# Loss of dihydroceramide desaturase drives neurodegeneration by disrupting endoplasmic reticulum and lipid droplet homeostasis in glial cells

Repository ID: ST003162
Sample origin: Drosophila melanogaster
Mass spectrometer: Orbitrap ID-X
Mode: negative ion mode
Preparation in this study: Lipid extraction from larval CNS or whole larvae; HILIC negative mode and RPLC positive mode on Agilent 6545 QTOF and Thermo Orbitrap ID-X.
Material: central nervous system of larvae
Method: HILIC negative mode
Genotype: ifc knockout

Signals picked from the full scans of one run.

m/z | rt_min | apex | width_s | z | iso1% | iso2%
170.036 | 8.80 | 2.0e3 | 52 | - | - | -
133.041 | 8.83 | 5.2e3 | 36 | - | - | -
162.031 | 8.83 | 4.6e3 | 19 | - | - | -
100.040 | 8.83 | 3.4e3 | 36 | - | - | -
112.004 | 8.83 | 3.2e3 | 34 | - | - | -
122.025 | 8.83 | 2.7e3 | 44 | - | - | -
129.030 | 8.83 | 2.7e3 | 10 | - | - | -
132.056 | 8.83 | 2.7e3 | 8 | - | - | -
115.040 | 8.83 | 2.6e3 | 17 | - | - | -
158.944 | 8.83 | 2.2e3 | 15 | - | - | -
127.897 | 8.83 | 2.1e3 | 23 | - | - | -
135.056 | 8.83 | 2.0e3 | 11 | - | - | -
98.025 | 8.86 | 2.4e4 | 21 | - | - | -
107.025 | 8.86 | 5.4e3 | 71 | - | - | -
157.123 | 8.86 | 5.1e3 | 21 | 1 | 19 | -
136.051 | 8.86 | 4.4e3 | 21 | - | - | -
129.056 | 8.86 | 3.4e3 | 10 | - | - | -
162.982 | 8.86 | 3.2e3 | 19 | - | - | -
164.071 | 8.86 | 3.1e3 | 10 | - | - | -
143.035 | 8.86 | 2.9e3 | 33 | - | - | -
105.046 | 8.86 | 2.7e3 | 13 | - | - | -
165.030 | 8.86 | 2.4e3 | 50 | - | - | -
74.994 | 8.86 | 2.3e3 | 19 | - | - | -
158.047 | 8.86 | 2.1e3 | 33 | - | - | -
108.045 | 8.86 | 2.1e3 | 25 | - | - | -
196.867 | 8.86 | 2.0e3 | 77 | - | - | -
151.051 | 8.86 | 1.9e3 | 92 | - | - | -
205.035 | 8.86 | 1.9e3 | 13 | - | - | -
91.030 | 8.90 | 2.2e4 | 10 | - | - | -
178.051 | 8.90 | 1.8e4 | 321 | - | - | -
159.031 | 8.90 | 7.3e3 | 23 | - | - | -
109.041 | 8.90 | 5.8e3 | 27 | - | - | -
137.035 | 8.90 | 4.9e3 | 38 | - | - | -
107.934 | 8.90 | 3.9e3 | 23 | - | - | -
144.057 | 8.90 | 3.0e3 | 15 | - | - | -
316.898 | 8.90 | 2.6e3 | 40 | - | - | -
86.025 | 8.90 | 2.4e3 | 13 | - | - | -
194.869 | 8.90 | 2.4e3 | 107 | - | - | -
146.036 | 8.90 | 2.3e3 | 54 | - | - | -
173.047 | 8.90 | 2.0e3 | 65 | - | - | -
121.029 | 8.93 | 7.3e3 | 163 | - | - | -
85.029 | 8.93 | 4.3e3 | 17 | - | - | -
158.036 | 8.93 | 4.0e3 | 27 | - | - | -
155.046 | 8.93 | 3.8e3 | 23 | - | - | -
153.030 | 8.93 | 2.8e3 | 36 | - | - | -
115.051 | 8.93 | 2.8e3 | 10 | - | - | -
185.082 | 8.93 | 1.8e3 | 23 | - | - | -
255.229 | 8.96 | 1.0e4 | 25 | 1 | 10 | -
144.975 | 8.96 | 5.3e3 | 10 | - | - | -
283.259 | 8.96 | 5.3e3 | 36 | - | - | -
141.030 | 8.96 | 4.5e3 | 23 | - | - | -
294.916 | 8.96 | 4.2e3 | 34 | - | - | -
116.934 | 8.96 | 3.5e3 | 42 | - | - | -
107.050 | 8.96 | 2.5e3 | 13 | - | - | -
217.022 | 8.96 | 2.5e3 | 50 | - | - | -
150.056 | 8.96 | 2.4e3 | 71 | - | - | -
117.046 | 8.96 | 2.3e3 | 21 | - | - | -
162.067 | 8.96 | 2.2e3 | 75 | - | - | -
256.906 | 8.96 | 2.1e3 | 40 | - | - | -
78.959 | 8.99 | 8.1e3 | 11 | - | - | -
112.984 | 8.99 | 6.5e3 | 86 | - | - | -
160.025 | 8.99 | 3.7e3 | 40 | - | - | -
191.017 | 8.99 | 3.2e3 | 34 | - | - | -
196.936 | 8.99 | 3.2e3 | 25 | - | - | -
93.035 | 8.99 | 2.7e3 | 32 | - | - | -
110.036 | 8.99 | 2.4e3 | 77 | - | - | -
218.921 | 8.99 | 2.2e3 | 23 | - | - | -
173.009 | 8.99 | 2.1e3 | 10 | - | - | -
187.097 | 8.99 | 2.1e3 | 25 | - | - | -
111.009 | 8.99 | 2.0e3 | 40 | - | - | -
132.030 | 8.99 | 1.9e3 | 17 | - | - | -
85.004 | 8.99 | 1.8e3 | 27 | - | - | -
90.010 | 9.02 | 1.8e4 | 113 | - | - | -
141.021 | 9.02 | 1.3e4 | 274 | - | - | -
338.989 | 9.02 | 1.2e4 | 15 | - | - | -
117.929 | 9.02 | 7.6e3 | 8 | - | - | -
195.906 | 9.02 | 4.1e3 | 8 | - | - | -
154.026 | 9.02 | 3.8e3 | 21 | - | - | -
114.934 | 9.02 | 3.8e3 | 10 | - | - | -
129.019 | 9.02 | 3.7e3 | 13 | - | - | -
108.020 | 9.02 | 3.6e3 | 19 | - | - | -
162.982 | 9.02 | 3.3e3 | 13 | - | - | -
94.030 | 9.02 | 3.2e3 | 21 | - | - | -
136.040 | 9.02 | 3.1e3 | 31 | - | - | -
156.041 | 9.02 | 2.4e3 | 21 | - | - | -
115.051 | 9.02 | 2.2e3 | 10 | - | - | -
170.997 | 9.02 | 2.1e3 | 8 | - | - | -
149.036 | 9.02 | 1.9e3 | 42 | - | - | -
102.020 | 9.06 | 5.4e3 | 63 | - | - | -
129.056 | 9.06 | 3.5e3 | 11 | - | - | -
86.025 | 9.06 | 3.1e3 | 25 | - | - | -
143.035 | 9.06 | 2.6e3 | 75 | - | - | -
133.014 | 9.06 | 2.3e3 | 10 | - | - | -
143.107 | 9.06 | 2.2e3 | 10 | - | - | -
73.029 | 9.06 | 1.8e3 | 38 | - | - | -
116.927 | 9.09 | 4.3e3 | 27 | - | - | -
133.041 | 9.09 | 4.0e3 | 11 | - | - | -
107.050 | 9.09 | 3.0e3 | 21 | - | - | -
127.015 | 9.09 | 2.3e3 | 61 | - | - | -
104.035 | 9.09 | 2.2e3 | 33 | - | - | -
158.950 | 9.09 | 2.1e3 | 19 | - | - | -
130.931 | 9.09 | 1.9e3 | 8 | - | - | -
570.849 | 9.12 | 3.5e3 | 42 | - | - | -
94.979 | 9.12 | 3.3e3 | 15 | - | - | -
94.030 | 9.12 | 3.1e3 | 10 | - | - | -
134.036 | 9.12 | 2.2e3 | 33 | - | - | -
138.935 | 9.12 | 1.8e3 | 11 | - | - | -
125.899 | 9.15 | 5.1e3 | 25 | - | - | -
93.019 | 9.15 | 5.1e3 | 149 | - | - | -
136.052 | 9.15 | 4.1e3 | 69 | - | - | -
162.031 | 9.15 | 3.3e3 | 10 | - | - | -
148.051 | 9.15 | 3.3e3 | 19 | - | - | -
139.051 | 9.15 | 3.2e3 | 17 | - | - | -
154.942 | 9.15 | 2.8e3 | 11 | - | - | -
144.975 | 9.18 | 5.4e3 | 23 | - | - | -
111.056 | 9.18 | 3.7e3 | 48 | - | - | -
115.040 | 9.18 | 3.0e3 | 31 | - | - | -
170.997 | 9.18 | 2.8e3 | 10 | - | - | -
394.872 | 9.18 | 2.2e3 | 11 | - | - | -
158.082 | 9.18 | 2.2e3 | 11 | - | - | -
113.024 | 9.18 | 2.1e3 | 27 | - | - | -
176.961 | 9.21 | 3.7e3 | 31 | - | - | -
164.072 | 9.21 | 3.3e3 | 27 | - | - | -
110.025 | 9.21 | 2.8e3 | 13 | - | - | -
470.880 | 9.21 | 2.1e3 | 36 | - | - | -
155.036 | 9.21 | 2.0e3 | 21 | - | - | -
78.959 | 9.25 | 9.0e3 | 23 | - | - | -
141.030 | 9.25 | 3.7e3 | 23 | - | - | -
123.056 | 9.25 | 2.9e3 | 23 | - | - | -
81.046 | 9.25 | 2.6e3 | 25 | - | - | -
156.941 | 9.25 | 2.6e3 | 42 | - | - | -
127.897 | 9.25 | 2.0e3 | 11 | - | - | -
255.229 | 9.28 | 9.4e3 | 8 | - | - | -
99.019 | 9.28 | 8.9e3 | 19 | - | - | -
126.903 | 9.28 | 8.8e3 | 27 | - | - | -
156.943 | 9.28 | 8.1e3 | 25 | - | - | -
125.900 | 9.28 | 5.4e3 | 21 | - | - | -
130.051 | 9.28 | 4.9e3 | 23 | - | - | -
102.056 | 9.28 | 4.8e3 | 23 | - | - | -
109.041 | 9.28 | 4.3e3 | 19 | - | - | -
272.934 | 9.28 | 3.6e3 | 73 | - | - | -
144.057 | 9.28 | 3.2e3 | 36 | - | - | -
103.015 | 9.28 | 2.8e3 | 23 | - | - | -
139.051 | 9.28 | 2.5e3 | 38 | - | - | -
115.051 | 9.28 | 2.5e3 | 35 | - | - | -
98.025 | 9.31 | 2.3e4 | 10 | - | - | -
91.030 | 9.31 | 2.2e4 | 23 | - | - | -
78.959 | 9.31 | 1.0e4 | 13 | - | - | -
129.019 | 9.31 | 3.7e3 | 25 | - | - | -
158.950 | 9.31 | 2.8e3 | 10 | - | - | -
414.859 | 9.31 | 2.3e3 | 19 | - | - | -
187.097 | 9.31 | 2.1e3 | 31 | - | - | -
133.014 | 9.31 | 2.0e3 | 25 | - | - | -
146.036 | 9.31 | 1.8e3 | 27 | - | - | -
134.047 | 9.34 | 1.2e4 | 161 | - | - | -
159.031 | 9.34 | 4.2e3 | 65 | - | - | -
107.934 | 9.34 | 3.9e3 | 15 | - | - | -
120.057 | 9.34 | 3.4e3 | 17 | - | - | -
118.041 | 9.34 | 3.4e3 | 21 | - | - | -
112.937 | 9.34 | 3.1e3 | 13 | - | - | -
138.935 | 9.34 | 3.1e3 | 17 | - | - | -
147.030 | 9.34 | 3.1e3 | 12 | - | - | -
74.994 | 9.34 | 2.9e3 | 27 | - | - | -
132.057 | 9.34 | 2.4e3 | 31 | - | - | -
122.036 | 9.34 | 2.2e3 | 35 | - | - | -
117.046 | 9.34 | 2.1e3 | 13 | - | - | -
144.066 | 9.34 | 2.1e3 | 103 | - | - | -
85.004 | 9.34 | 2.0e3 | 19 | - | - | -
168.020 | 9.34 | 1.9e3 | 167 | - | - | -
234.920 | 9.34 | 1.8e3 | 33 | - | - | -
99.926 | 9.37 | 3.7e3 | 25 | - | - | -
175.960 | 9.37 | 3.7e3 | 25 | - | - | -
136.040 | 9.37 | 3.5e3 | 31 | - | - | -
144.020 | 9.37 | 3.5e3 | 54 | - | - | -
143.108 | 9.37 | 2.1e3 | 17 | - | - | -
160.015 | 9.37 | 1.9e3 | 21 | - | - | -
154.942 | 9.41 | 2.9e3 | 42 | - | - | -
109.041 | 9.44 | 4.9e3 | 25 | - | - | -
133.041 | 9.44 | 4.2e3 | 27 | - | - | -
100.040 | 9.44 | 3.3e3 | 29 | - | - | -
110.025 | 9.44 | 3.3e3 | 12 | - | - | -
103.015 | 9.44 | 2.7e3 | 13 | - | - | -
94.991 | 9.44 | 2.5e3 | 13 | - | - | -
107.050 | 9.44 | 2.3e3 | 17 | - | - | -
158.082 | 9.44 | 2.1e3 | 25 | - | - | -
87.003 | 9.44 | 2.1e3 | 58 | - | - | -
234.924 | 9.47 | 2.1e4 | 115 | - | - | -
116.025 | 9.47 | 5.8e3 | 31 | - | - | -
135.945 | 9.47 | 5.2e3 | 12 | - | - | -
129.056 | 9.47 | 3.9e3 | 17 | - | - | -
137.036 | 9.47 | 3.5e3 | 17 | - | - | -
170.997 | 9.47 | 3.1e3 | 19 | - | - | -
252.934 | 9.47 | 3.1e3 | 102 | - | - | -
196.926 | 9.47 | 1.9e3 | 75 | - | - | -
592.832 | 9.47 | 1.9e3 | 19 | - | - | -
98.025 | 9.50 | 2.2e4 | 15 | - | - | -
326.845 | 9.50 | 7.9e3 | 38 | - | - | -
114.936 | 9.50 | 6.6e3 | 56 | - | - | -
93.000 | 9.50 | 5.7e3 | 29 | - | - | -
106.041 | 9.50 | 4.3e3 | 50 | - | - | -
